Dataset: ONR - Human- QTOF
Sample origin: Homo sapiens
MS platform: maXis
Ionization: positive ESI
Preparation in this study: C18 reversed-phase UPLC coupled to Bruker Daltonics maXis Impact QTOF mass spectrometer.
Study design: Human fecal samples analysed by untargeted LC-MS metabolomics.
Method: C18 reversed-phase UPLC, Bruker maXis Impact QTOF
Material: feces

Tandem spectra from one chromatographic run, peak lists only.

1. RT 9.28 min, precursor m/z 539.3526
539.3522 100
311.2977 9
312.3011 2

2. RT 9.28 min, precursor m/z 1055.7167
1055.7157 100
1053.7001 38
311.2975 1
312.3030 1

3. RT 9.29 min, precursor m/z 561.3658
561.3658 100
558.4108 9
311.2978 7
559.4126 3
312.3010 2
282.2827 1
503.3376 1
310.3125 1
283.2662 1
443.3190 1

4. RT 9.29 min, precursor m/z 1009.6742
1009.6743 100
311.2981 13
312.3011 3
1006.7311 3
133.0874 2
1007.7352 2
227.2032 2
171.1389 1
1007.6074 1
89.0612 1
177.1135 1
228.2057 1
1005.6331 1
1005.7150 1

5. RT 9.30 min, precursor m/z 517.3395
517.3389 100
311.2971 9
312.3009 2
514.3853 1

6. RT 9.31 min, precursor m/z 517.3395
517.3392 100
311.2977 10
312.3012 2
514.3848 1
515.3898 1

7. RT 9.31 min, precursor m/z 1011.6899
1011.6893 100
1009.6739 42
311.2977 1
312.3009 1

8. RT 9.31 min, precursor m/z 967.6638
967.6633 100
965.6477 29
311.2982 1
312.3010 1

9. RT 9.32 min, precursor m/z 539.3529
539.3527 100
311.2984 7
312.2982 2

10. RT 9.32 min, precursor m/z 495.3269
495.3258 100
311.2975 15
312.3014 3
89.0602 1
133.0885 1
171.1403 1
227.2029 1
492.3165 1

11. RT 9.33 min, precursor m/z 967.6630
967.6628 100
965.6476 41
311.2979 1
312.3003 1

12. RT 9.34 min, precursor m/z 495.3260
495.3259 100
311.2970 16
312.3002 4
133.0873 1
89.0603 1
171.1383 1
493.3190 1
227.2015 1

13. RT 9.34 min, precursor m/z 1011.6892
1011.6890 100
1009.6747 28
923.6411 2
311.2980 1
312.3017 1
924.6348 1
1008.6082 1

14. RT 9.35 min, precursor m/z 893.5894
893.5887 100
891.5751 16
890.5974 7
889.5979 5
227.2031 2
827.5212 2
171.1396 1
311.2980 1
828.5229 1
312.3008 1
199.1711 1

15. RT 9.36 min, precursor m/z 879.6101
879.6101 100
311.2978 1
312.3013 1

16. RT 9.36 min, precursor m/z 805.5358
805.5359 100
802.5436 3
803.5485 2
801.5355 1
495.2451 1
311.2985 1
747.5305 1
312.3006 1

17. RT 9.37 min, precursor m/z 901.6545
311.2977 100
227.2029 29
171.1393 28
312.3008 22
835.5822 15
133.0868 8
836.5864 7
177.1130 4
228.2056 4
89.0604 4
172.1425 3
313.3044 2
199.1710 2
355.3252 2
837.5888 2
898.5881 1
897.5898 1
443.3767 1

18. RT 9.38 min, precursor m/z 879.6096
879.6097 100
877.5937 6
311.2977 1
312.3008 1

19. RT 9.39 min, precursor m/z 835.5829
835.5837 100
311.2973 1
312.3014 1

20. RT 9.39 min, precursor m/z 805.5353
805.5358 100
803.5230 4
802.5433 4
801.5394 1
311.2975 1
495.2457 1
774.5093 1

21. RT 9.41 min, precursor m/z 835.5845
835.5850 100
311.2979 1
312.3015 1

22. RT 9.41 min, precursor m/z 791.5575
791.5582 100
311.2975 1
312.3011 1

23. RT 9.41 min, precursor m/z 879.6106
879.6102 100
877.5950 48
311.2975 1
312.3013 1

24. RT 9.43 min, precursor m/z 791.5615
791.5621 100
311.2987 1
312.3033 1

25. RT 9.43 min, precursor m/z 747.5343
747.5350 100
747.9005 1
747.9954 1

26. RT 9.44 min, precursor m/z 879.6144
879.6138 100
877.5992 94

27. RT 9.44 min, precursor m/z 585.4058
585.4061 100
319.1414 14
527.4000 4
320.1445 2
528.4042 1
275.1145 1
311.2987 1

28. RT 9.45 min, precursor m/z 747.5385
747.5390 100
312.3045 1

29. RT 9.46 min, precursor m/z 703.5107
703.5115 100
703.8662 1
703.9581 1

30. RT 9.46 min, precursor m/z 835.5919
835.5912 100
833.5764 94

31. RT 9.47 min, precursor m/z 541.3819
541.3821 100
275.1161 14
483.3762 3
276.1204 2
484.3789 1
311.3003 1
231.0889 1

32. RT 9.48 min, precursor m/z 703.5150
703.5158 100
699.9937 1

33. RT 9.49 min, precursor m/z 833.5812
833.5808 100
311.3022 1
747.5421 1
171.1418 1
227.2061 1

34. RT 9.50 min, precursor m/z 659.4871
659.4879 100
375.2084 1

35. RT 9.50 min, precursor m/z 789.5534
789.5531 100
311.3033 2
171.1419 1

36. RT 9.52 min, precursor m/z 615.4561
615.4570 100
331.1797 1

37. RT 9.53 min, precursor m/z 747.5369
745.5220 100
747.5363 65

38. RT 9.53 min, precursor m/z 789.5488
789.5492 100
227.2049 1
171.1414 1

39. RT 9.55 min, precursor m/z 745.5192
745.5190 100

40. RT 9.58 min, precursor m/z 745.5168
745.5167 100

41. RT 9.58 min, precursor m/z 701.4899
701.4897 100
699.4846 2
699.9861 1
311.2993 1

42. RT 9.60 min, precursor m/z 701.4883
701.4882 100
699.4808 1
699.9833 1

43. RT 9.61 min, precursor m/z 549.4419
311.2978 100
312.3019 24
313.3036 2
89.0614 1

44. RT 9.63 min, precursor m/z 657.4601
657.4603 100

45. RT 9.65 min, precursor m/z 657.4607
657.4604 100

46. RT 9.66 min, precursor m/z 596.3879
596.3868 100
311.2977 8
227.2043 4
199.1716 3
593.4072 2
255.2354 2
171.1396 2
594.4132 2
594.3787 1
593.8798 1
312.2969 1
594.8707 1
256.2360 1
533.3826 1
559.3448 1

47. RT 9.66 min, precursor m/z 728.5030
728.5025 100
657.4623 3
725.4774 3
311.2957 3
726.4760 1
658.4644 1
227.2015 1
552.5009 1
726.9623 1
439.3442 1
659.4707 1
357.2770 1
599.4316 1
133.0871 1
117.0936 1
725.9567 1
724.9642 1

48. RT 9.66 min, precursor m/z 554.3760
554.3749 100
551.6358 49
552.6417 11
227.2018 7
552.3654 6
199.1714 6
551.3916 5
550.6288 4
552.8582 3
491.3396 2
133.0875 1
89.0610 1
491.3753 1
298.3466 1
95.0868 1
492.3745 1
177.1116 1
171.1411 1

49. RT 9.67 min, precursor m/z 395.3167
395.3175 100
147.1173 12
393.2104 9
161.1324 9
83.0872 6
109.1029 5
149.1327 5

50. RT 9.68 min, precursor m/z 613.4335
613.4338 100
611.4069 1

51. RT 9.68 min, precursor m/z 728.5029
728.5023 100
725.4815 1
657.4620 1
311.2996 1
726.4584 1
117.0939 1
658.4655 1
233.1760 1

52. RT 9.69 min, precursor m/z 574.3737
574.3718 100
571.4220 54
572.4258 22
227.2031 3
199.1705 2
171.1405 2
255.2344 1
459.3498 1
517.3873 1
519.3765 1
457.3644 1
228.2050 1
572.3647 1
557.4672 1
200.1749 1
256.2382 1

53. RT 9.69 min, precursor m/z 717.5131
717.5155 100
117.0917 44
175.1348 25
715.4684 16
233.1769 11
714.4869 8
313.1992 8
389.2537 7
714.4555 7
81.0322 7
599.4302 7
157.1049 6
600.4321 5
255.1606 5
657.4531 5
429.2839 5
447.2936 5
331.2106 4

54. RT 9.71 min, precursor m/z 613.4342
613.4340 100
611.4101 1

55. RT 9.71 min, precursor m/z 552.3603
552.3594 100
550.6335 63
227.2025 5
199.1717 3
119.0863 3
145.1022 2
133.1023 2
107.0870 2
311.2987 2
121.1020 2
135.1182 2
175.1506 1
298.3514 1
491.3800 1
159.1180 1
173.1326 1
211.1490 1
157.1024 1

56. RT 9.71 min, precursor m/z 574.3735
574.3735 100
571.4219 54
572.4258 18
171.1386 3
199.1696 2
519.3726 2
457.3692 2
255.2336 2
227.2016 2
517.3900 2
557.4606 1
572.0453 1
121.1018 1
459.3460 1

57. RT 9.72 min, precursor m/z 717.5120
717.5164 100
117.0921 41
175.1346 30
233.1765 23
715.5014 17
255.1584 11
389.2550 11
371.2422 10
714.5286 10
291.2202 9
331.2122 8
599.4343 8
714.4942 7
313.2053 7
157.1049 6
696.5923 6
447.3030 6
505.3439 5

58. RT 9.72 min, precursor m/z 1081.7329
1081.7317 100
1078.6427 8
1077.6389 5
1079.6545 3
227.2011 2
1077.7787 1
1078.7614 1
910.6536 1
199.1734 1
200.1750 1
1017.6165 1
255.2335 1
228.2076 1
1078.1782 1

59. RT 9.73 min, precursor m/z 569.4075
569.4078 100
567.3721 1
282.2852 1
283.2847 1
310.3167 1

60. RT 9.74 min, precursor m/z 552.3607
552.3601 100
550.6325 63
227.2031 2
298.3497 2
133.1028 1
175.1504 1
491.3753 1
159.1184 1
255.2389 1
171.1382 1
119.0857 1
195.1197 1
173.1341 1
197.1330 1
121.1024 1
199.1721 1
105.0709 1
199.1487 1

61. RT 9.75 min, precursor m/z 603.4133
603.4132 100
601.4676 3
601.3934 2
600.4180 2
582.3886 2
547.4016 1
582.8911 1
601.8933 1
227.2020 1
487.3797 1

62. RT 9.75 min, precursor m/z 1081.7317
1081.7317 100
1078.6436 8
1077.6429 6
1079.6453 4
199.1709 2
1018.6191 1
255.2332 1
1017.6239 1
133.0884 1
909.6664 1
171.1407 1
1078.1775 1
227.2051 1
1077.7601 1
1080.1482 1
1079.1506 1
910.6527 1
200.1732 1

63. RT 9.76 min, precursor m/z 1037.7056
1037.7057 100
1035.6375 1
227.2021 1
199.1709 1
228.2109 1
1033.7426 1

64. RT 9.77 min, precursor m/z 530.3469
530.3464 100
527.3967 21
528.3981 10
227.2039 2
255.2330 2
171.1404 1
109.1005 1
184.8909 1
301.2090 1
297.1349 1

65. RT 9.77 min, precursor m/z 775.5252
775.5254 100
773.5435 22
772.5288 6
719.4807 4
771.5275 2
717.5001 2
659.4537 2
599.4324 1
720.4847 1
773.9909 1
657.4724 1
772.0084 1
773.0081 1
135.1211 1
397.3907 1
718.4966 1
255.2347 1

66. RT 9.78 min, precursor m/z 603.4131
603.4126 100
601.4659 5
547.4044 3
601.3969 3
600.4572 3
487.3794 3
601.8932 2
582.3870 2
600.3868 1
157.1262 1
582.8876 1
543.4091 1
311.2986 1
427.3704 1
601.3402 1

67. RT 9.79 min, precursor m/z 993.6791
993.6787 100
991.6037 2
227.2031 1
199.1711 1
228.2067 1

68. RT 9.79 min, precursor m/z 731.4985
731.4982 100
728.5020 42
729.0048 36
729.5096 23
414.3033 7
727.9938 7
415.3062 2
677.9557 2
339.2734 2
727.4960 1
678.4515 1
641.9396 1
201.1653 1
215.1813 1
729.4044 1
158.0825 1
416.3114 1

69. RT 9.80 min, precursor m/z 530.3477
527.3935 100
530.3461 82
528.3998 37
469.3899 2
255.2355 2
526.3848 2
311.2928 1
470.3834 1
137.0606 1
87.0459 1
527.1364 1
83.0898 1
526.4572 1
227.2064 1

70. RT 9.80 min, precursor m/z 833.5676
833.5671 100
830.5716 8
831.5656 7
829.5756 5
831.0429 2
832.0303 2
311.2988 1
777.5140 1
775.5222 1
830.0519 1
830.9861 1
777.5831 1
312.3005 1
567.3971 1
778.5482 1
199.1684 1
830.1834 1
831.4484 1

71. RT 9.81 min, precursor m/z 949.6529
949.6527 100
227.2028 1
199.1711 1
228.2062 1

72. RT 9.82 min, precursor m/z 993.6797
993.6795 100
991.6089 3
227.2033 1

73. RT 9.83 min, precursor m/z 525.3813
525.3815 100
522.6033 5
523.6045 2
215.0556 1
453.3236 1

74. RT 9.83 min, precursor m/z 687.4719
687.4720 100
685.4908 12
684.4737 2
684.9685 1
